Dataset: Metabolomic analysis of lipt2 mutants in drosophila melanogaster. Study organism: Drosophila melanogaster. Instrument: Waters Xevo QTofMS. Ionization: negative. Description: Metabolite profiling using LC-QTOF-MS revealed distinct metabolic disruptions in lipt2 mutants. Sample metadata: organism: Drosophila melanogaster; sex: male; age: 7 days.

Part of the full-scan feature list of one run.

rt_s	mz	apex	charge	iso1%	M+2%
584	104.959	6.0e0	-	-	-
584	97.072	2.0e0	-	-	-
584	426.029	2.3e1	-	-	-
584	299.010	5.1e0	-	-	-
584	133.016	5.1e0	-	-	-
585	144.974	1.5e1	-	-	-
585	197.810	1.0e1	-	-	-
587	118.930	2.2e1	-	-	-
587	94.929	4.1e0	-	-	-
587	100.047	3.0e0	-	-	-
588	94.925	7.7e0	-	-	-
588	91.006	5.1e0	-	-	-
589	130.946	2.7e1	-	-	-
589	254.973	7.1e0	-	-	-
589	181.070	3.1e1	-	-	-
589	87.004	1.0e1	-	-	-
589	112.892	5.1e0	-	-	-
589	274.042	2.0e0	-	-	-
590	102.956	1.3e1	-	-	-
590	125.042	4.1e0	-	-	-
591	144.971	1.0e1	-	-	-
591	120.929	9.4e0	-	-	-
591	199.804	5.1e0	-	-	-
591	182.077	3.8e0	-	-	-
591	147.064	3.0e0	-	-	-
593	87.044	1.1e1	-	-	-
594	116.974	2.0e1	-	-	-
594	74.942	1.0e1	-	-	-
595	134.945	1.2e1	-	-	-
595	115.078	1.2e1	-	-	-
596	92.931	8.8e0	-	-	-
596	218.964	5.2e0	-	-	-
596	217.050	2.0e1	-	-	-
596	143.978	1.1e1	-	-	-
597	155.072	1.6e1	-	-	-
597	183.988	3.8e0	-	-	-
597	101.934	3.0e0	-	-	-
598	60.017	9.1e0	-	-	-
598	228.158	3.0e0	-	-	-
599	110.897	1.9e1	-	-	-
599	104.953	6.1e0	-	-	-
599	190.023	2.0e0	-	-	-
600	118.968	1.1e1	-	-	-
600	94.929	6.1e0	-	-	-
600	288.108	6.1e0	-	-	-
600	108.902	2.7e1	-	-	-
600	87.044	1.3e1	-	-	-
600	94.925	8.1e0	-	-	-
601	130.943	3.0e1	-	-	-
601	110.901	2.0e1	-	-	-
601	131.944	9.8e0	-	-	-
601	117.022	4.1e0	-	-	-
602	118.928	2.0e1	-	-	-
602	92.927	9.1e0	-	-	-
602	188.976	3.0e0	-	-	-
603	119.035	2.9e1	-	-	-
603	112.898	5.1e0	-	-	-
603	117.051	3.0e0	-	-	-
603	234.969	3.0e0	-	-	-
603	114.058	7.1e0	-	-	-
603	101.936	3.0e0	-	-	-
604	89.023	1.9e1	-	-	-
605	119.032	2.2e1	-	-	-
605	484.046	1.2e1	-	-	-
605	128.002	5.8e0	-	-	-
606	134.942	1.5e1	-	-	-
606	191.093	9.1e0	-	-	-
607	187.058	2.8e1	-	-	-
607	116.971	2.2e1	-	-	-
607	201.096	3.0e0	-	-	-
607	234.978	3.0e0	-	-	-
608	195.811	9.1e0	-	-	-
608	219.043	1.2e1	-	-	-
608	320.998	4.1e0	-	-	-
608	114.052	3.0e0	-	-	-
608	281.140	2.0e0	-	-	-
610	99.046	1.5e1	-	-	-
610	197.811	6.1e0	-	-	-
610	131.944	5.9e0	-	-	-
610	192.960	4.9e0	-	-	-
610	110.897	2.5e1	-	-	-
610	94.921	1.0e1	-	-	-
610	134.888	6.1e0	-	-	-
610	293.064	3.0e0	-	-	-
610	96.044	2.0e0	-	-	-
611	142.020	2.2e1	-	-	-
611	169.052	1.2e1	-	-	-
611	104.951	6.4e0	-	-	-
611	341.114	3.0e0	-	-	-
612	89.026	2.0e1	-	-	-
612	228.158	4.5e0	-	-	-
612	174.056	3.0e0	-	-	-
613	128.960	3.1e1	-	-	-
613	144.974	1.2e1	-	-	-
613	121.031	6.1e0	-	-	-
613	223.017	6.1e0	-	-	-
613	160.931	6.1e0	-	-	-
614	157.993	2.3e1	-	-	-
615	200.096	1.3e1	-	-	-
615	96.960	6.1e0	-	-	-
615	188.974	5.1e0	-	-	-
616	129.088	1.5e1	-	-	-
616	160.935	6.1e0	-	-	-
616	131.071	5.1e0	-	-	-
616	204.090	3.0e0	-	-	-
616	61.988	2.0e0	-	-	-
617	74.943	6.9e0	-	-	-
617	191.099	6.1e0	-	-	-
617	94.929	5.1e0	-	-	-
618	142.017	2.1e1	-	-	-
618	197.815	6.6e0	-	-	-
618	342.015	2.0e0	-	-	-
620	132.944	3.0e1	-	-	-
621	74.941	1.1e1	-	-	-
621	101.028	6.0e0	-	-	-
621	112.901	5.2e0	-	-	-
621	197.082	3.0e0	-	-	-
622	108.900	2.3e1	-	-	-
622	202.093	1.1e1	-	-	-
622	87.046	9.1e0	-	-	-
623	119.034	2.3e1	-	-	-
623	143.979	7.1e0	-	-	-
623	105.023	4.1e0	-	-	-
623	73.027	3.0e0	-	-	-
623	116.031	2.0e0	-	-	-
624	120.928	9.1e0	-	-	-
624	157.991	2.8e1	-	-	-
624	173.085	7.1e0	-	-	-
625	118.931	2.8e1	-	-	-
625	200.099	1.7e1	-	-	-
625	143.034	1.6e1	-	-	-
625	184.062	8.1e0	-	-	-
626	129.015	5.1e0	-	-	-
626	155.075	1.5e1	-	-	-
626	103.042	5.1e0	-	-	-
626	61.019	2.0e0	-	-	-
627	121.027	1.6e1	-	-	-
627	328.899	8.1e0	-	-	-
627	104.956	7.1e0	-	-	-
627	173.078	6.1e0	-	-	-
627	137.029	5.1e0	-	-	-
627	641.004	4.1e0	-	-	-
628	134.946	1.5e1	-	-	-
628	341.103	5.1e0	-	-	-
629	426.022	8.1e0	-	-	-
629	184.056	7.1e0	-	-	-
629	60.018	9.1e0	-	-	-
630	102.957	1.7e1	-	-	-
631	157.994	2.5e1	-	-	-
631	118.971	6.8e0	-	-	-
631	434.944	7.1e0	-	-	-
631	101.019	6.1e0	-	-	-
631	116.927	5.1e0	-	-	-
632	116.975	2.1e1	-	-	-
632	143.980	6.1e0	-	-	-
633	100.933	2.6e1	-	-	-
633	121.031	1.4e1	-	-	-
633	124.045	3.0e0	-	-	-
633	242.077	2.0e0	-	-	-
634	128.959	3.2e1	-	-	-
634	105.020	3.0e0	-	-	-
635	87.009	1.0e1	-	-	-
636	280.129	1.3e1	-	-	-
636	99.048	8.1e0	-	-	-
636	143.068	6.7e0	-	-	-
636	184.061	4.1e0	-	-	-
636	330.885	2.0e0	-	-	-
636	112.904	2.0e0	-	-	-
636	101.058	8.1e0	-	-	-
637	157.991	2.5e1	-	-	-
637	143.073	6.6e0	-	-	-
637	184.831	3.0e0	-	-	-
638	114.053	3.0e0	-	-	-
638	245.166	3.0e0	-	-	-
638	169.098	2.0e0	-	-	-
638	108.901	2.2e1	-	-	-
638	238.108	3.0e0	-	-	-
639	112.892	5.1e0	-	-	-
640	87.043	7.5e0	-	-	-
640	426.025	7.1e0	-	-	-
640	125.037	4.1e0	-	-	-
640	174.073	3.0e0	-	-	-
640	119.033	2.3e1	-	-	-
640	74.941	8.1e0	-	-	-
640	219.045	6.1e0	-	-	-
640	104.953	5.1e0	-	-	-
640	255.821	3.0e0	-	-	-
640	101.028	3.0e0	-	-	-
642	579.028	1.8e1	-	-	-
642	142.018	1.8e1	-	-	-
642	116.926	6.1e0	-	-	-
643	144.973	1.7e1	-	-	-
643	215.087	3.7e0	-	-	-
643	86.059	2.0e0	-	-	-
643	131.068	1.6e1	-	-	-
643	87.046	1.0e1	-	-	-
643	238.997	7.1e0	-	-	-
643	176.107	5.1e0	-	-	-
644	102.956	1.3e1	-	-	-
644	280.130	1.2e1	-	-	-
